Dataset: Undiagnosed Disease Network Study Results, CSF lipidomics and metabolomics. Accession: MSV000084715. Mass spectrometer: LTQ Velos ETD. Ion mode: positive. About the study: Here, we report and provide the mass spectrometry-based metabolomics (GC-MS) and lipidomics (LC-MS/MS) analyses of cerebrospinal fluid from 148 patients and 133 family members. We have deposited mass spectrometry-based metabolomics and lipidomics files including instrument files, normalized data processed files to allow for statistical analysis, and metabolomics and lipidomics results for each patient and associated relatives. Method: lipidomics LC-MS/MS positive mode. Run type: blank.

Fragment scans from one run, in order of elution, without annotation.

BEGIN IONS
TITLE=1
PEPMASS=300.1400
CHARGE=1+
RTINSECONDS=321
97.100 77
100.029 43
105.971 67
139.079 42
158.908 74
161.027 47
168.091 132
170.128 161
190.172 51
197.102 61
227.152 116
231.000 46
236.820 56
242.120 65
254.092 67
258.083 143
266.174 107
268.138 45
272.311 62
282.109 656
283.099 999
284.007 375
END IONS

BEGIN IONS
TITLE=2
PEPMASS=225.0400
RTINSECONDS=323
95.086 49
105.033 89
125.071 102
128.857 51
154.907 59
164.929 110
165.054 76
166.957 999
179.108 57
184.965 69
186.219 51
207.103 89
207.149 132
209.028 743
211.008 83
END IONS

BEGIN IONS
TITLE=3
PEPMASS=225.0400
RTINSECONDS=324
81.099 57
99.116 70
109.050 73
114.116 56
123.056 193
125.022 97
151.970 59
160.932 137
163.194 93
165.166 187
167.032 139
181.962 77
183.215 189
184.126 56
189.126 104
195.991 52
207.189 726
208.220 145
209.097 999
210.065 90
211.128 209
END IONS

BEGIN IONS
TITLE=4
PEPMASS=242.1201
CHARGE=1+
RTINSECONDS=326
74.088 58
80.913 80
102.123 96
106.118 151
111.097 60
123.996 92
153.041 115
164.174 89
166.073 99
169.129 189
172.157 43
180.175 112
182.018 999
183.049 130
184.089 114
186.127 108
194.184 300
197.164 61
197.902 55
200.156 92
201.075 51
210.014 131
212.213 126
224.174 996
225.145 987
END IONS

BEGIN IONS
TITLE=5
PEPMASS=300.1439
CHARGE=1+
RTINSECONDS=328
107.066 66
112.090 57
160.979 61
164.093 41
166.850 57
168.934 115
179.867 57
191.109 102
209.035 84
211.193 304
215.041 197
225.238 237
239.304 79
242.046 246
256.202 379
258.945 77
265.305 183
267.198 126
268.235 74
270.033 46
272.267 40
283.278 999
END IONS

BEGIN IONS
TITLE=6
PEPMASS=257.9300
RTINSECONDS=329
82.032 57
95.091 59
111.143 83
117.035 62
122.967 45
138.004 79
142.185 65
145.019 106
146.147 44
170.065 76
181.183 108
196.135 139
198.153 423
199.204 73
216.227 139
218.162 87
239.976 999
241.087 988
END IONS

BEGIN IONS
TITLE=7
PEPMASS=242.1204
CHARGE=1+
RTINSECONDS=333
86.976 60
99.898 57
114.081 69
154.153 41
182.030 397
183.116 135
184.059 51
199.795 117
200.778 47
206.166 131
217.022 84
224.133 999
225.273 288
END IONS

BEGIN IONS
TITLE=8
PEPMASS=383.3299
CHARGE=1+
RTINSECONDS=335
81.104 57
136.993 48
147.151 84
157.145 118
163.150 111
175.038 60
183.128 69
219.260 43
239.160 73
243.247 47
247.199 109
249.205 44
253.178 161
284.849 87
295.247 80
303.328 60
309.229 100
321.339 50
322.989 273
324.006 42
337.245 80
341.106 75
347.234 87
355.410 53
365.201 999
366.257 164
END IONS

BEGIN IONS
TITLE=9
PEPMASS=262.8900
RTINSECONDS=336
104.956 82
122.984 65
136.180 87
147.007 70
162.888 50
164.925 219
175.219 98
181.224 87
203.123 55
217.070 48
218.049 48
221.014 102
227.210 97
234.087 45
235.152 55
245.210 999
246.246 114
END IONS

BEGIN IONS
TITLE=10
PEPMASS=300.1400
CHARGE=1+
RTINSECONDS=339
83.869 68
95.115 59
99.086 91
100.001 42
112.982 88
123.100 117
127.016 49
155.983 146
164.893 77
168.013 56
176.852 56
196.050 48
197.190 78
199.132 125
201.960 45
212.167 65
226.842 77
236.195 62
240.262 278
240.977 106
258.029 106
258.874 72
263.922 137
265.279 86
271.281 55
282.274 999
283.206 868
284.153 175
END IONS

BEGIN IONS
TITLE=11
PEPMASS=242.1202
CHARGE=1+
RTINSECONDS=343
80.938 44
109.069 201
121.980 59
128.049 61
164.201 44
170.139 53
180.980 60
181.961 525
183.183 90
194.086 143
196.142 46
200.001 74
201.076 61
205.059 56
206.113 632
224.205 999
225.100 385
225.788 126
END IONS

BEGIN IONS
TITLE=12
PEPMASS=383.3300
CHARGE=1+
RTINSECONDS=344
106.999 57
109.077 52
123.038 57
137.089 80
145.085 61
147.143 58
163.099 88
171.133 75
175.103 74
189.124 54
193.124 57
194.999 49
229.178 47
247.222 190
253.220 132
281.290 67
284.932 71
295.134 117
299.130 54
322.965 249
323.794 83
325.103 74
327.061 71
337.198 89
347.299 146
355.251 77
365.238 999
366.243 251
END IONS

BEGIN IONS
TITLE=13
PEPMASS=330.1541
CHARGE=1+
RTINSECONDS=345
124.087 7
145.104 79
165.113 8
186.058 124
207.124 14
258.097 12
268.263 37
269.267 13
330.155 999
END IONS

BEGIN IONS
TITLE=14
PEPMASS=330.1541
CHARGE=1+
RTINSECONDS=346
169.024 40
186.130 71
207.042 999
244.974 43
257.919 46
267.069 62
268.237 716
269.251 233
269.981 84
270.909 68
272.246 97
284.206 121
310.089 51
312.837 539
322.247 93
END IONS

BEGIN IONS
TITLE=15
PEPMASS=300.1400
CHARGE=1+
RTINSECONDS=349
123.022 78
137.097 201
164.895 67
168.098 320
180.193 71
192.856 145
197.230 51
208.205 67
215.825 87
222.141 60
222.965 67
226.240 62
237.167 92
239.280 50
240.128 48
241.112 205
244.225 56
254.166 248
255.247 184
258.186 69
264.160 191
282.268 819
283.169 999
END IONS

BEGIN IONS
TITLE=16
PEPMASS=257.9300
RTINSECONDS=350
74.083 55
145.907 52
151.110 160
163.108 46
182.060 89
186.129 65
188.159 46
192.139 44
193.220 60
193.962 51
196.224 42
198.004 234
199.203 172
213.161 52
213.899 88
223.173 52
226.247 40
229.154 49
230.101 58
234.861 86
239.112 260
240.191 200
241.139 999
END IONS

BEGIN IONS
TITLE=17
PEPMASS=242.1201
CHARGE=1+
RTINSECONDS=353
98.117 116
110.119 60
113.069 85
136.991 68
140.038 96
165.096 56
169.118 118
182.116 439
194.062 259
200.072 92
214.162 238
214.904 129
224.190 999
225.161 360
END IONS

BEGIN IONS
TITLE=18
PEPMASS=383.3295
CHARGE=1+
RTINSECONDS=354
123.131 52
137.070 60
157.015 113
163.158 72
175.087 42
179.102 64
183.145 59
211.023 41
225.110 50
239.282 51
245.205 55
247.221 41
253.189 100
257.284 79
267.200 47
281.091 84
285.110 74
322.896 206
325.225 48
327.099 109
337.242 82
365.207 999
366.081 89
374.871 41
END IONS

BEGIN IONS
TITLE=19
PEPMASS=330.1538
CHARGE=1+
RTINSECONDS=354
124.087 5
145.104 81
165.113 7
186.058 121
207.124 16
258.098 12
268.263 42
269.267 15
330.155 999
END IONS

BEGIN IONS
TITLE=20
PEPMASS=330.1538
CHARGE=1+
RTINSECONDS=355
145.128 79
186.022 160
187.123 51
207.042 999
244.985 97
253.070 51
254.091 63
256.205 96
258.087 80
268.202 887
269.321 331
270.052 48
271.037 86
272.295 149
284.189 57
295.232 82
302.234 43
311.957 264
313.087 424
330.151 693
END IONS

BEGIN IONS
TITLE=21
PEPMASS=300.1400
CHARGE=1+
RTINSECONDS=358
69.917 96
73.984 69
97.012 68
111.078 52
124.149 80
139.142 59
140.115 42
150.087 51
153.139 49
159.157 104
168.088 121
177.172 54
198.881 115
211.173 42
212.215 60
228.110 83
237.271 41
240.023 342
242.237 43
258.324 153
264.223 72
265.323 235
270.179 58
281.276 72
282.097 999
283.256 724
END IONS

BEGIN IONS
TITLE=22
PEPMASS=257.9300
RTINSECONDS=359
95.113 57
123.097 76
129.062 122
138.074 196
146.166 84
151.179 46
153.185 47
179.186 80
183.114 44
197.209 101
198.179 318
200.253 46
211.750 317
216.266 87
217.066 130
230.230 113
240.207 367
241.101 999
242.035 117
END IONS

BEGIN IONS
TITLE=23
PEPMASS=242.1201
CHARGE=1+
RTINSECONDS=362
103.106 120
110.065 64
126.159 95
153.129 85
156.005 157
181.172 42
182.033 351
183.098 59
186.113 86
196.032 248
197.017 155
197.894 72
200.051 620
200.927 47
224.131 999
225.084 382
END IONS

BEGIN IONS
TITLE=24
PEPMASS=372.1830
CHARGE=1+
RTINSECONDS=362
186.058 10
312.835 9
329.839 21
330.846 25
347.849 12
372.184 999
END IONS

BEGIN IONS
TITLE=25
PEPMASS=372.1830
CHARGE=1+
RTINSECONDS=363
128.995 130
186.058 138
187.114 122
212.051 138
227.195 118
255.270 113
259.085 133
260.122 150
268.145 393
269.239 657
283.299 108
286.898 454
305.193 147
309.020 128
312.014 156
312.921 356
314.169 330
327.224 107
328.051 120
329.924 659
330.901 146
331.848 189
337.297 306
340.177 202
353.984 745
355.187 999
356.063 296
356.855 683
END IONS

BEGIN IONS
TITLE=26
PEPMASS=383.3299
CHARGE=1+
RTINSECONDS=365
107.054 56
135.083 42
157.029 79
163.196 105
185.137 42
227.051 42
239.188 55
247.254 66
251.127 57
253.093 50
257.169 43
271.175 45
281.215 40
285.030 96
295.174 85
309.198 46
322.889 108
327.061 110
337.193 85
341.372 44
342.035 45
347.256 72
355.253 44
365.186 999
366.283 139
END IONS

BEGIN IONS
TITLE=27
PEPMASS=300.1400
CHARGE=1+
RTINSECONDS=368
108.061 99
124.860 49
152.159 58
156.094 53
159.073 71
168.220 44
172.163 66
189.072 43
193.184 89
200.128 80
210.010 43
212.140 91
219.912 42
222.148 57
226.977 70
241.029 85
246.289 41
254.287 100
258.108 121
259.129 181
264.120 313
265.198 165
268.163 58
279.711 48
282.151 546
283.108 999
END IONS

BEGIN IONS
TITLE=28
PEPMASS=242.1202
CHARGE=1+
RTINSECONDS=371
105.980 42
121.152 88
122.077 54
123.050 82
137.175 65
149.047 57
164.142 160
181.159 236
182.132 449
192.196 54
196.154 40
200.062 283
201.017 101
207.119 75
214.078 69
215.090 79
224.208 999
225.133 470
END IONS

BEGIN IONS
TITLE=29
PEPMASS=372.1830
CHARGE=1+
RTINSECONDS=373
123.039 60
155.121 44
186.159 50
243.111 101
268.253 45
269.266 98
283.210 50
286.854 88
312.068 94
312.962 52
314.667 76
329.917 137
337.155 63
337.906 79
340.151 44
354.156 297
355.129 332
356.051 999
356.841 101
END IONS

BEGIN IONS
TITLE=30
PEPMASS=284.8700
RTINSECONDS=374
98.108 126
123.128 168
125.051 110
137.023 307
141.147 121
151.116 75
158.037 73
163.972 80
165.136 145
169.144 79
170.185 83
178.146 143
181.181 194
195.089 181
197.093 374
203.039 80
211.136 107
221.244 110
225.221 544
226.270 102
238.131 164
239.273 208
240.117 126
243.230 322
249.230 134
257.233 107
267.289 999
270.241 74
END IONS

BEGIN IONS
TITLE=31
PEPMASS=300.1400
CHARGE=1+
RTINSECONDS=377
109.080 43
153.947 162
154.980 58
158.853 114
165.055 83
195.099 77
200.101 108
207.209 136
210.100 102
214.950 60
226.212 243
228.115 77
230.187 48
237.203 80
241.301 101
259.074 142
264.280 41
268.021 145
269.102 177
270.188 61
271.233 115
272.021 67
282.185 955
283.242 999
284.056 748
END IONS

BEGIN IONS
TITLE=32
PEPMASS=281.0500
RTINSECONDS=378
111.045 51
123.106 123
148.960 152
150.045 107
150.934 158
165.119 47
178.951 62
181.149 48
197.132 51
205.111 178
206.130 400
207.131 843
221.266 122
222.114 102
223.188 100
235.233 308
237.184 42
245.227 283
249.237 53
253.315 136
262.136 58
263.184 999
264.111 149
267.258 41
269.075 77
END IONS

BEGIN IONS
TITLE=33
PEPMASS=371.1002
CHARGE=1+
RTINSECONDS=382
149.045 65
266.999 617
268.978 42
281.051 99
285.009 999
299.062 53
339.038 48
355.069 891
END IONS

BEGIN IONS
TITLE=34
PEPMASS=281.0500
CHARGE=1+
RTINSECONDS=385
111.130 66
123.006 84
129.089 45
137.178 73
141.053 55
149.044 167
150.025 80
150.954 278
187.104 48
193.005 65
195.166 104
202.989 40
204.912 165
206.013 185
207.035 778
209.865 41
223.125 250
235.122 109
244.190 44
245.201 320
249.082 52
252.821 52
263.169 999
267.298 60
END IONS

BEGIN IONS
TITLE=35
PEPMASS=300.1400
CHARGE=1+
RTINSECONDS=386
137.107 46
143.991 46
167.185 170
168.038 91
173.103 94
223.163 115
225.231 147
239.787 160
240.946 117
245.178 90
257.226 46
258.314 91
264.153 160
281.240 109
282.223 683
283.196 656
284.134 999
END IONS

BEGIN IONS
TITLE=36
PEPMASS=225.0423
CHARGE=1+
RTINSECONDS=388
105.033 118
125.071 62
165.053 52
166.957 388
179.107 63
207.149 135
209.028 999
211.008 148
END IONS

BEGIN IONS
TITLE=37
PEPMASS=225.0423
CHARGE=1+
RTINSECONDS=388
124.138 62
137.016 158
149.155 60
165.077 200
179.142 70
183.033 91
189.002 147
193.172 81
197.129 104
207.101 743
208.019 46
209.097 999
210.146 53
210.950 198
213.034 44
END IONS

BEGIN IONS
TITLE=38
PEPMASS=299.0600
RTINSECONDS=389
123.003 51
199.066 50
239.196 56
253.200 114
257.014 58
263.168 65
281.013 360
282.070 88
282.974 999
END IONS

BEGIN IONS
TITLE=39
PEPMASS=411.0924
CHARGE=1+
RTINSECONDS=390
123.064 54
193.112 105
207.120 62
223.125 79
265.300 65
275.048 84
279.176 79
281.231 66
295.350 55
297.078 63
323.282 90
325.240 50
327.043 58
329.157 88
347.345 63
350.278 93
351.230 691
352.255 116
353.289 130
365.288 60
369.222 231
374.373 57
375.294 124
392.346 177
393.280 999
394.294 126
394.981 57
402.847 66
END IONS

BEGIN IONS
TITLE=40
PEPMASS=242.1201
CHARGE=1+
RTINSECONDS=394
72.008 133
81.010 49
82.998 61
108.091 51
108.931 231
109.979 76
123.015 168
128.062 43
134.940 86
141.108 67
164.170 81
168.165 113
182.110 267
183.128 481
184.200 140
196.199 217
199.225 109
200.205 150
201.224 69
206.953 169
223.009 52
224.173 999
225.130 764
END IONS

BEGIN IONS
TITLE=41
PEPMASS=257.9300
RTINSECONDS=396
84.051 59
111.115 52
128.062 99
137.170 42
145.828 59
155.979 78
168.111 78
169.021 46
175.929 46
183.163 113
186.197 94
187.180 171
199.100 60
202.248 62
210.155 74
212.027 47
215.112 121
216.054 58
230.064 59
238.979 195
240.107 735
241.117 999
242.073 57
END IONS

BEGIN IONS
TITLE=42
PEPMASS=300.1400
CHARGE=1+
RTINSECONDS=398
106.043 42
113.061 114
114.071 256
132.115 69
155.063 44
159.015 40
178.989 152
185.807 82
212.215 54
216.172 50
225.008 41
226.046 190
228.207 213
237.918 74
240.069 491
241.112 217
242.217 259
250.095 74
254.209 200
258.107 188
265.196 243
269.924 73
282.140 611
283.191 999
284.119 282
END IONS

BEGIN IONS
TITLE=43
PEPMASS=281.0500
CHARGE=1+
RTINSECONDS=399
123.061 50
138.987 87
149.011 124
150.056 42
151.011 97
154.934 74
169.086 46
179.112 43
193.113 53
204.957 109
206.035 459
207.008 748
217.071 45
221.258 179
221.966 46
223.232 66
235.113 108
245.240 336
251.176 56
262.236 107
263.162 999
END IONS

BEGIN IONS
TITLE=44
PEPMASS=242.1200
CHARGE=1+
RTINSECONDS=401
84.093 125
97.001 95
97.983 96
106.032 100
111.112 94
121.038 112
125.139 104
125.991 105
128.005 128
155.976 61
167.917 58
169.136 94
170.065 126
181.181 189
182.134 419
183.134 222
184.024 130
185.112 189
196.171 96
198.086 78
199.087 80
200.195 436
206.206 145
206.914 174
214.064 253
223.273 135
224.030 999
225.110 890
END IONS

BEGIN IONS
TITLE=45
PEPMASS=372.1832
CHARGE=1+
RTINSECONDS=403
123.034 89
136.919 78
177.075 89
186.038 165
187.022 237
221.165 85
237.107 69
241.281 70
257.251 77
258.262 165
259.187 189
260.102 213
269.304 444
270.331 83
284.191 74
286.879 121
294.134 62
300.310 78
311.925 281
312.982 186
329.064 73
329.976 341
337.250 108
338.194 66
354.297 999
355.167 939
356.087 688
356.861 390
END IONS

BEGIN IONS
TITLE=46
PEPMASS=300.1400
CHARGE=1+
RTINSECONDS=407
71.974 41
74.086 71
121.040 87
151.184 58
158.025 87
165.067 110
168.179 82
181.118 175
183.010 68
198.162 55
200.255 135
209.077 236
225.970 218
237.252 58
240.110 47
241.192 149
254.280 87
256.040 46
258.111 81
265.196 114
268.134 49
282.177 808
283.267 999
END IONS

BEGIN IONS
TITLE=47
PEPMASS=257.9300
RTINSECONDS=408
84.946 90
107.085 73
118.963 57
127.998 113
160.856 50
165.020 223
172.925 94
181.062 147
183.165 130
185.950 75
196.220 56
198.078 211
198.956 105
213.206 126
214.788 91
216.255 109
224.272 60
225.024 71
226.237 88
230.271 145
239.197 117
240.205 805
241.191 999
END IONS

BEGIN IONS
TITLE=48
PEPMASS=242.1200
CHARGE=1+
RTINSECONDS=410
81.037 241
113.119 46
114.053 144
130.114 76
138.102 331
141.109 99
156.121 60
158.108 131
164.049 139
177.818 71
181.154 147
182.081 573
183.159 87
183.997 256
185.159 75
197.068 86
199.166 112
200.169 98
210.259 193
212.083 42
214.182 157
224.149 999
225.266 710
END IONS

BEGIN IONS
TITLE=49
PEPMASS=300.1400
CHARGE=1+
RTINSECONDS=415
136.130 91
158.824 57
164.035 43
167.932 42
180.220 131
189.213 98
198.196 47
200.041 190
209.070 58
212.159 148
214.127 113
214.986 51
225.210 59
226.105 51
228.959 65
240.081 277
240.861 44
244.973 197
257.230 46
282.262 178
283.172 999
291.897 184
295.108 75
END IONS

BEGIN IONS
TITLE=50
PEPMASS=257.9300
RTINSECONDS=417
139.093 41
157.049 75
168.104 138
171.073 42
183.104 116
198.064 350
212.133 51
214.159 65
215.219 99
228.815 50
239.222 164
240.139 584
241.160 999
END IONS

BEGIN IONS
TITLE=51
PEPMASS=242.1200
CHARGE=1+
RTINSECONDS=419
86.115 42
106.093 65
113.001 85
121.988 171
125.032 171
129.148 55
130.140 123
133.963 58
150.068 160
165.080 101
167.801 100
169.041 81
181.160 178
182.112 928
184.117 110
195.179 152
196.919 176
200.137 261
202.088 82
214.173 109
224.161 999
225.155 469
END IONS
